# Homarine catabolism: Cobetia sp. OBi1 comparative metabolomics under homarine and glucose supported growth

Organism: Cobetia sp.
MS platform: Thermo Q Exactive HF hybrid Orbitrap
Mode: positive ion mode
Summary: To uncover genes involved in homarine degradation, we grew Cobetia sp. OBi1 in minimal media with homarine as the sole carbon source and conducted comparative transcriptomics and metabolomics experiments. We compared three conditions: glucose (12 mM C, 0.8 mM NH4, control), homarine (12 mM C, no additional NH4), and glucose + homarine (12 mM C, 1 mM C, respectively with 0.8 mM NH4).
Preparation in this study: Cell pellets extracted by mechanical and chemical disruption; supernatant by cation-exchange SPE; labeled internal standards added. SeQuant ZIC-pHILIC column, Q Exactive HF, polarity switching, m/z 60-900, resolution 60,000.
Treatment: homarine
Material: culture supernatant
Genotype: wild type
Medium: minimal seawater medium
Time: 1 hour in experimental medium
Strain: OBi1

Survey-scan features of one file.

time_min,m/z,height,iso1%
3.46,98.072,2.4e5,-
3.50,111.056,5.8e5,6
3.51,309.041,6.3e5,-
3.51,100.076,4.1e5,-
3.51,269.035,2.8e5,-
3.56,72.082,3.6e5,8
3.59,114.092,4.3e5,-
3.68,83.061,3.1e6,5
3.68,367.095,9.8e5,-
3.68,124.087,4.9e5,-
3.69,116.071,7.9e6,6
3.69,100.076,4.1e5,-
3.69,115.123,2.5e5,9
3.71,98.061,4.8e5,9
3.75,97.040,2.2e5,-
3.77,150.113,2.1e6,7
3.82,111.092,8.7e5,-
3.82,130.159,6.8e5,-
3.83,124.087,4.8e5,-
3.86,106.029,3.4e5,-
3.95,124.087,4.5e5,-
4.00,124.087,5.1e5,-
4.04,119.061,7.2e6,8
4.04,72.082,3.7e5,-
4.06,97.048,2.2e5,-
4.09,146.081,3.0e5,-
4.10,124.040,3.1e7,7
4.10,302.991,2.3e6,13
4.10,106.029,6.3e5,7
4.10,78.035,4.9e5,9
4.13,100.076,4.0e5,-
4.13,180.066,3.2e5,-
4.15,339.265,2.3e5,-
4.16,130.159,6.5e5,-
4.21,338.057,1.1e6,7
4.21,383.115,3.8e5,9
4.21,396.110,3.0e5,8
4.22,88.076,3.1e7,0
4.22,89.080,1.4e6,5
4.22,70.066,7.3e5,5
4.22,326.175,3.2e5,12
4.24,139.050,4.4e5,-
4.24,61.040,2.5e5,-
4.28,111.092,5.9e5,-
4.28,60.065,2.7e5,-
4.34,152.071,4.4e5,-
4.38,284.164,1.5e6,-
4.39,383.154,2.6e5,-
4.41,134.118,2.8e5,-
4.42,86.061,3.4e5,-
4.44,112.062,6.6e6,3
4.45,111.092,6.5e5,-
4.47,124.087,4.6e5,-
4.48,163.050,3.1e5,12
4.53,144.077,3.3e5,-
4.54,239.106,1.2e7,9
4.54,134.118,3.8e5,-
4.62,239.139,5.1e5,-
4.62,102.092,2.3e5,-
4.64,120.102,9.3e5,7
4.65,111.092,5.7e5,-
4.65,114.092,3.3e5,-
4.70,122.082,2.7e5,-
4.79,276.196,7.5e5,-
4.79,265.004,4.6e5,-
4.79,213.099,3.1e5,-
4.80,96.045,2.3e7,5
4.80,113.108,6.7e5,-
4.80,136.062,3.7e5,-
4.82,338.342,1.3e6,24
4.82,111.092,5.5e5,-
4.83,212.095,4.0e6,-
4.91,124.087,4.2e5,-
4.92,111.092,4.4e5,-
4.95,250.988,4.0e6,-
5.01,268.015,3.2e5,-
5.03,194.085,4.1e5,-
5.04,71.061,4.2e5,-
5.06,100.076,4.1e5,-
5.08,78.034,6.5e5,-
5.10,197.106,2.7e5,-
5.11,137.904,3.6e5,-
5.11,138.205,2.8e5,-
5.14,78.035,8.8e5,-
5.14,154.050,5.0e5,-
5.16,196.108,2.4e7,9
5.17,160.037,1.1e6,-
5.23,95.063,5.9e5,-
5.26,78.035,1.0e6,-
5.27,227.398,7.6e5,-
5.27,383.082,4.8e5,-
5.29,95.063,7.2e5,-
5.32,96.072,5.2e5,-
5.35,137.936,9.7e5,-
5.38,137.969,7.4e5,-
5.38,138.176,6.9e5,-
5.38,95.072,6.5e5,-
5.39,137.904,7.6e5,-
5.39,97.085,6.2e5,-
5.42,297.085,3.0e6,21
5.44,273.922,6.7e5,-
5.51,278.122,2.0e6,-
5.51,78.035,1.9e6,-
5.51,137.969,1.6e6,-
5.52,137.635,3.1e6,-
5.52,138.477,3.0e6,-
5.52,142.080,1.6e6,-
5.52,138.174,1.3e6,-
5.52,138.140,1.2e6,-
5.52,124.023,7.0e5,-
5.54,91.042,9.2e5,-
5.55,275.103,5.3e8,15
5.55,368.161,4.1e6,28
5.55,140.056,1.0e6,-
5.55,96.072,6.4e5,-
5.57,413.154,1.1e6,-
5.58,92.050,1.1e6,-
5.60,138.055,2.5e9,8
5.60,231.113,3.4e7,-
5.60,187.123,2.6e7,15
5.60,96.045,3.1e6,-
5.60,324.171,1.6e6,-
5.61,94.066,3.0e8,6
5.61,412.151,4.2e6,-
5.61,152.071,1.5e6,-
5.61,141.063,1.2e6,-
5.63,119.061,5.8e6,-
5.63,141.074,4.9e6,-
5.64,95.063,1.5e6,-
5.64,137.937,1.1e6,-
5.65,232.117,6.3e6,-
5.65,137.935,1.4e6,-
5.67,139.052,1.1e7,-
5.67,140.059,1.1e7,-
5.67,140.062,6.1e6,-
5.68,138.176,1.5e6,-
5.68,137.970,1.1e6,-
5.68,279.127,7.1e5,-
5.70,93.058,4.4e6,-
5.70,227.396,9.5e5,-
5.71,124.040,3.7e6,-
5.71,79.042,9.7e5,-
5.73,137.904,8.3e5,-
5.74,78.035,1.4e6,-
5.74,140.055,6.4e5,-
5.83,142.077,4.1e5,-
5.84,138.477,1.7e6,-
5.89,83.061,3.9e6,-
5.89,110.061,2.2e6,-
5.89,138.139,8.9e5,-
5.90,138.141,9.5e5,-
5.90,376.154,8.0e5,-
5.90,211.144,3.5e5,-
5.92,80.050,8.8e5,-
5.95,108.081,3.8e5,-
6.04,138.205,2.4e5,-
6.04,71.061,2.3e5,-
6.05,137.937,3.8e5,-
6.05,137.904,3.7e5,-
6.05,227.393,3.0e5,-
6.05,137.047,2.8e5,-
6.08,111.092,3.9e5,-
6.10,196.108,2.4e7,11
6.10,138.176,3.6e5,-
6.10,308.161,3.1e5,-
6.11,92.038,1.8e6,-
6.13,139.123,3.4e5,-
6.24,84.064,2.3e5,-
6.26,154.050,1.2e6,-
6.26,61.040,2.5e5,-
6.26,78.035,2.5e5,-
6.31,90.092,1.0e6,-
6.35,71.061,2.8e5,-
6.41,114.092,2.8e5,-
6.41,284.197,2.6e5,-
6.41,62.061,2.5e5,-
6.46,341.104,2.5e5,-
6.48,72.082,3.8e5,-
6.50,124.087,5.4e5,-
6.50,269.035,2.3e5,-
6.51,338.342,6.8e5,-
6.51,137.970,2.8e5,-
6.53,339.265,2.3e5,-
6.60,296.046,1.8e6,-
6.60,104.071,1.2e6,-
6.60,78.035,2.4e5,-
6.68,239.106,1.4e7,9
6.68,284.164,1.0e6,-
6.68,88.076,9.3e5,-
6.72,162.113,4.9e5,-
6.72,127.073,2.6e5,-
6.75,276.196,6.6e5,-
6.75,241.102,6.6e5,-
6.75,239.139,3.8e5,-
6.75,163.133,3.1e5,-
6.78,102.092,2.2e5,-
6.80,138.477,2.9e5,-
6.81,194.085,3.1e5,-
6.81,339.346,2.3e5,-
6.83,190.050,3.2e5,-
